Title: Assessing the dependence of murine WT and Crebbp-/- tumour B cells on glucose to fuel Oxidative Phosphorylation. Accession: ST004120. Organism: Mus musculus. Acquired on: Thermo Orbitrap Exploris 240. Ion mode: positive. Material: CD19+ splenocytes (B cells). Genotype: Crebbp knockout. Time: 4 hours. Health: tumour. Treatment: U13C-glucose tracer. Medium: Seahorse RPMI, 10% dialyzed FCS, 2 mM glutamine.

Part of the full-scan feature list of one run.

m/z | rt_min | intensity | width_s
118.086 | 15.92 | 6.4e5 | 7
128.954 | 15.92 | 4.3e5 | 65
228.196 | 15.92 | 2.0e5 | 133
152.047 | 15.92 | 8.3e4 | 149
324.860 | 15.92 | 6.8e4 | 21
377.997 | 15.92 | 5.4e4 | 25
194.085 | 15.93 | 7.0e5 | 6
180.904 | 15.93 | 9.8e4 | 17
228.007 | 15.93 | 7.7e4 | 26
218.895 | 15.95 | 2.3e5 | 26
178.903 | 15.95 | 1.4e5 | 28
202.886 | 15.97 | 6.6e4 | 20
672.227 | 16.00 | 6.6e4 | 17
104.071 | 16.02 | 1.1e6 | 36
212.099 | 16.02 | 5.6e5 | 4
97.991 | 16.02 | 3.3e5 | 25
212.103 | 16.02 | 2.9e5 | 4
272.033 | 16.02 | 6.2e4 | 26
92.071 | 16.02 | 5.7e4 | 136
194.085 | 16.03 | 7.8e5 | 6
102.055 | 16.05 | 3.1e5 | 5
212.089 | 16.06 | 3.4e5 | 28
461.139 | 16.06 | 3.3e5 | 33
212.083 | 16.06 | 7.8e4 | 24
212.099 | 16.10 | 7.7e5 | 5
102.055 | 16.10 | 3.0e5 | 7
209.069 | 16.11 | 6.2e4 | 36
212.052 | 16.13 | 5.8e4 | 45
194.118 | 16.15 | 1.0e6 | 8
215.094 | 16.15 | 1.5e5 | 37
202.922 | 16.18 | 2.7e5 | 88
140.972 | 16.18 | 5.5e4 | 50
308.886 | 16.18 | 5.4e4 | 36
194.118 | 16.21 | 1.1e6 | 10
164.930 | 16.21 | 1.0e5 | 74
198.124 | 16.21 | 9.2e4 | 147
388.197 | 16.21 | 6.1e4 | 147
194.085 | 16.23 | 9.1e5 | 8
97.991 | 16.23 | 4.1e5 | 13
268.893 | 16.23 | 1.3e5 | 53
